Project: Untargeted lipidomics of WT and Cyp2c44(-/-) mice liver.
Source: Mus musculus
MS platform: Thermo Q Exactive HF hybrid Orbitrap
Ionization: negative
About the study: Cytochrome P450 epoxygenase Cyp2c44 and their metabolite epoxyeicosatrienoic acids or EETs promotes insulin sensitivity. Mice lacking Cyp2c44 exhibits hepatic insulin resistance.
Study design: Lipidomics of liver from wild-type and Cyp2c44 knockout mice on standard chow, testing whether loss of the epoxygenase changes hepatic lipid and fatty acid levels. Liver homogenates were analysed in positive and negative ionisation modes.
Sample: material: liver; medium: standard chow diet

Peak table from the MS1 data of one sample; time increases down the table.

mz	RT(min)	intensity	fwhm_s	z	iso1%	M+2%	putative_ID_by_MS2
590.3465	4.71	2.9e7	6	1	33	7
526.2945	4.71	3.1e6	6	1	31	6	LPE 22:5, C27H46NO7P [M-H]-
362.2380	4.73	2.2e6	6	1	20	-
614.3468	4.77	1.7e6	6	1	35	-	LPC 22:5, C30H52NO7P [M+HCOO]-
502.2951	4.85	8.2e6	6	1	27	5
269.2127	4.85	2.4e6	6	1	18	-	C16H29O3-
526.2947	4.91	2.0e6	6	1	29	5	LPE 22:5, C27H46NO7P [M-H]-
590.3465	4.95	7.7e6	6	1	31	7	LPC 20:3, C28H52NO7P [M+HCOO]-
540.3313	4.97	2.7e7	6	1	29	6
269.2124	4.97	1.6e6	6	-	-	-	C16H29O3-
388.2535	4.99	8.1e6	6	1	23	4
425.3282	5.05	2.0e6	13	1	28	-	C25H45O5-
502.2950	5.07	3.9e6	6	1	28	5	LPE 20:3, C25H46NO7P [M-H]-
452.2790	5.13	1.5e7	6	1	24	4
573.3895	5.17	1.8e6	6	1	32	-
295.2284	5.19	1.6e7	6	1	20	2	C18H31O3-
566.3461	5.21	6.0e7	6	1	30	6
1061.6794	5.22	3.8e6	5	1	63	16
540.3310	5.24	3.9e8	6	1	28	6
1035.6637	5.24	3.5e7	6	1	56	18
480.3098	5.24	4.3e6	6	1	21	5	C23H47NO7P-
470.3485	5.24	1.8e6	7	1	28	-
608.3182	5.24	1.7e6	9	1	26	7
530.3027	5.24	1.7e6	7	1	27	28
1530.9957	5.26	4.5e6	6	1	80	40
540.5631	5.26	1.6e6	6	1	28	-
473.2828	5.28	9.3e6	7	1	29	5
345.2439	5.30	2.4e6	5	1	26	-
528.3105	5.30	1.5e6	6	1	28	-	LPE 22:4, C27H48NO7P [M-H]-
339.2909	5.32	4.5e6	5	1	24	-
478.2940	5.34	1.1e7	6	1	25	-
624.3517	5.34	4.4e6	6	1	34	8
452.2787	5.40	2.6e8	7	1	24	4
905.5648	5.40	1.6e7	5	1	47	14	C42H87N2O14P2-
573.3897	5.40	1.3e7	6	1	29	6
397.3328	5.40	2.6e6	7	1	23	-	C24H45O4-
980.6706	5.40	1.5e6	5	-	-	-
973.6269	5.42	4.9e6	6	1	48	15
458.3486	5.42	4.4e6	6	1	35	4
566.3462	5.44	6.8e7	6	1	30	6
592.3617	5.44	3.4e6	5	1	34	6	LPC 20:2, C28H54NO7P [M+HCOO]-
638.3674	5.44	1.6e6	9	1	40	8
295.2285	5.46	4.2e6	5	1	20	-	FA 18:2;O, C18H32O3 [M-H]-
536.2999	5.48	4.7e6	7	1	28	6
369.3016	5.48	1.9e6	6	1	26	-	C22H41O4-
624.3519	5.50	2.3e6	7	1	34	-
485.3373	5.54	5.0e6	5	1	27	-
411.3486	5.54	1.9e6	6	1	27	-	C25H47O4-
478.2943	5.57	1.5e8	7	1	26	5
957.5960	5.57	6.1e6	5	1	55	16
325.2181	5.61	3.0e6	5	1	24	-
562.3150	5.61	1.7e6	7	1	32	-
409.3331	5.63	3.2e6	6	1	28	-	C25H45O4-
592.3624	5.65	4.2e6	5	1	32	6	LPC 20:2, C28H54NO7P [M+HCOO]-
664.3838	5.67	1.6e6	8	1	38	-	C32H59NO11P-
554.3466	5.69	8.5e6	6	1	30	6
467.3746	5.73	2.6e6	8	-	-	-
434.2739	5.73	2.3e6	5	-	-	-	C25H40NO3S-
368.2810	5.73	1.9e6	5	-	-	-	C21H38NO4-
414.3022	5.73	1.7e6	5	1	35	-
301.2180	5.75	1.9e8	4	1	22	2	C20H29O2-
603.4420	5.75	3.0e7	4	1	46	10	C40H59O4-
401.1432	5.75	6.1e6	6	1	31	-
356.2813	5.75	5.5e6	4	-	-	-
526.3519	5.75	5.1e6	4	1	33	6	C25H53NO8P-
347.2235	5.75	3.0e6	4	-	-	-	C21H31O4-
702.3601	5.75	2.1e6	4	1	49	15
337.1950	5.75	2.0e6	4	1	20	30
231.9319	5.75	1.9e6	4	-	-	-
383.3175	5.75	1.9e6	4	1	28	-	C23H43O4-
453.3593	5.75	1.9e6	7	1	32	-
525.4165	5.75	1.8e6	7	1	36	-
432.2795	5.75	1.8e6	4	-	-	-
578.3101	5.75	1.7e6	6	1	28	-
271.2282	5.77	2.3e7	4	1	18	-
504.3103	5.77	5.6e6	4	1	29	-	LPE 20:2, C25H48NO7P [M-H]-
410.2742	5.78	8.6e6	4	1	27	-
436.2839	5.80	4.8e6	6	1	29	-
389.2473	5.80	4.0e6	4	-	-	-
466.2943	5.80	2.4e6	9	-	-	-	LPE 17:0, C22H46NO7P [M-H]-
426.3024	5.80	1.6e6	4	1	37	-	C27H41NO3 [M-H]-
599.3204	5.82	3.2e7	6	1	30	7
554.3465	5.82	1.9e7	5	1	30	6
524.3000	5.86	9.3e6	6	1	26	5	LPS 18:0, C24H48NO9P [M-H]-
339.2336	5.86	9.1e6	5	1	24	-	C23H31O2-
312.2554	5.88	5.4e6	5	1	19	-	C18H35NO3 [M-H]-
423.3488	5.88	2.5e6	6	1	28	-
552.3680	5.88	2.4e6	6	1	36	-
273.0984	5.88	1.8e6	12	1	12	-	C12H17O7-
474.3018	5.90	2.0e7	5	1	34	-
277.2177	5.90	1.8e7	5	1	21	-
390.2692	5.90	1.2e7	5	-	-	-
467.3746	5.90	8.6e6	6	1	32	-	C28H51O5-
377.1434	5.90	5.7e6	6	1	27	-
399.2758	5.90	4.0e6	5	-	-	-
697.3573	5.90	3.4e6	6	1	35	10
444.3125	5.90	1.8e6	5	-	-	-
654.3599	5.90	1.8e6	5	1	57	-
493.3906	5.90	1.7e6	6	1	37	-	C30H53O5-
245.1033	5.90	1.7e6	7	1	10	-	C11H17O6-
231.9319	5.90	1.6e6	7	-	-	-
382.2970	5.92	5.9e6	5	1	24	-
525.4166	5.92	1.7e6	23	1	39	-	C31H57O6-
400.2866	5.94	1.5e6	4	1	32	-
466.2944	5.96	1.5e7	5	1	25	5
297.2443	5.98	3.9e7	8	1	20	2
333.2211	5.98	3.1e6	6	-	-	-
595.4946	5.98	2.9e6	5	-	-	-	C36H67O6-
338.2712	6.00	3.1e6	5	1	20	-
534.3208	6.00	2.9e6	5	-	-	-
664.4009	6.00	2.2e6	6	1	40	-
618.3950	6.01	6.0e6	6	1	39	9
362.1555	6.01	4.5e6	5	1	19	-
271.2283	6.01	2.3e6	7	1	18	-	C16H31O3-
440.3174	6.09	1.7e7	4	1	32	-	C28H42NO3-
378.3019	6.09	6.3e6	4	-	-	-
450.3019	6.09	4.1e6	4	1	41	-
315.2338	6.09	4.1e6	4	-	-	-
643.4739	6.09	2.4e6	4	1	43	-
522.3206	6.09	2.1e6	4	-	-	-	C25H49NO8P-
508.3050	6.09	2.0e6	5	1	29	-	C29H43NNaO5-
511.3050	6.09	1.5e6	8	-	-	-	LPG 18:0, C24H49O9P [M-H]-
568.3618	6.11	2.6e7	5	1	30	7
326.2710	6.11	4.7e6	4	-	-	-
850.5978	6.11	4.5e6	5	1	50	-
427.1584	6.11	3.9e6	9	1	31	-
325.7675	6.11	3.6e6	5	-	-	-
328.7097	6.11	3.5e6	5	-	-	-
677.4547	6.11	1.7e6	6	1	54	-	C44H62NaO4-
327.2336	6.12	1.2e9	5	1	24	3
655.4730	6.12	3.0e8	5	1	48	11	C44H63O4-
373.2388	6.12	2.0e7	5	1	28	3	C23H33O4-
283.2435	6.12	1.4e7	5	1	21	-
395.2206	6.12	4.6e6	6	1	26	10	C23H32NaO4-
476.3171	6.12	4.3e6	4	1	33	-
323.2601	6.12	3.0e6	4	-	-	-
328.1247	6.12	1.4e6	5	-	-	-
426.3021	6.14	2.2e7	6	1	31	-
366.3016	6.16	4.8e6	4	1	28	-	C22H40NO3-
231.9318	6.16	2.0e6	9	-	-	-
481.3905	6.16	1.8e6	11	1	32	-
297.2443	6.18	2.5e7	5	1	20	-	C18H33O3-
363.2106	6.18	8.8e6	5	1	25	32
437.3642	6.18	2.8e6	7	1	28	-
449.3643	6.18	1.6e6	6	1	31	-	C28H49O4-
538.3159	6.20	2.5e6	5	1	26	-	C25H49NO9P-
618.3951	6.22	2.0e6	5	1	37	-
724.4781	6.23	1.8e6	3	1	42	-	C36H71NO11P-
352.2865	6.23	1.6e6	6	1	24	-
480.3101	6.25	2.2e7	8	1	26	5
381.3382	6.27	6.5e6	7	1	25	-
508.3417	6.29	1.6e6	5	1	31	-	C25H51NO7P-
568.3618	6.31	2.2e8	5	1	31	6
1091.7266	6.31	1.2e7	5	1	59	20
386.2740	6.31	7.9e6	4	1	27	-	C21H41NO3S [M-H]-
439.3797	6.31	7.1e6	7	1	29	-	C27H51O4-
253.2175	6.31	4.8e6	8	1	16	-
636.3493	6.31	1.6e6	8	1	31	-
303.2337	6.33	4.0e8	5	1	22	3	C20H31O2-
607.4732	6.33	7.9e7	4	1	44	11	C40H63O4-
349.2390	6.33	8.3e6	5	1	26	-	C21H33O4-
826.5979	6.33	2.8e6	4	1	57	-
506.3253	6.33	2.7e6	5	1	35	-
465.3953	6.33	2.6e6	5	1	30	-	C29H53O4-
392.3177	6.34	9.5e6	4	1	27	-
301.9262	6.34	1.7e6	4	-	-	-
304.5497	6.34	1.7e6	4	-	-	-
411.3486	6.36	8.0e6	6	1	29	-
594.3778	6.36	7.5e6	4	1	32	-	LPC 20:1, C28H56NO7P [M+HCOO]-
403.1592	6.36	1.8e6	5	1	29	-
453.3957	6.38	7.2e6	4	1	31	-
297.2443	6.38	5.8e6	5	1	22	-	C18H33O3-
495.4060	6.38	3.4e6	14	1	30	-	C30H55O5-
564.3307	6.38	3.3e6	5	1	30	-
351.2548	6.38	2.4e6	4	-	-	-
353.1434	6.38	1.8e6	6	1	28	-
418.3098	6.40	1.7e6	4	1	23	-
329.2493	6.41	8.9e7	6	1	25	3
412.2897	6.41	2.1e7	4	1	29	2
659.5044	6.41	1.4e7	4	1	49	12
451.3798	6.41	6.4e6	8	1	29	-
365.2257	6.41	3.2e6	4	-	-	-
429.1745	6.41	2.9e6	4	1	30	-
375.2547	6.41	2.6e6	6	1	27	-	C23H35O4-
480.3099	6.43	3.2e8	7	1	27	5
961.6273	6.43	1.8e7	4	1	54	18	C46H95N2O14P2-
1442.9454	6.43	1.9e6	4	1	86	-
391.2629	6.45	6.7e6	4	-	-	-
662.4402	6.45	3.5e6	5	1	36	-
772.4777	6.45	3.0e6	5	1	49	-
313.2392	6.47	9.2e7	5	1	21	2	C18H33O4-
255.2330	6.47	5.0e6	5	1	15	-
609.4883	6.47	3.0e6	3	-	-	-	C40H65O4-
685.5419	6.47	2.2e6	4	-	-	-
469.3177	6.47	1.7e6	5	1	29	-
469.3903	6.47	1.7e6	16	-	-	-	C28H53O5-
279.2333	6.48	3.8e8	5	1	21	2
559.4730	6.48	7.0e7	4	1	39	9	C36H63O4-
325.2391	6.48	2.7e7	5	1	20	-	C19H33O4-
506.3252	6.48	2.5e7	4	1	28	-
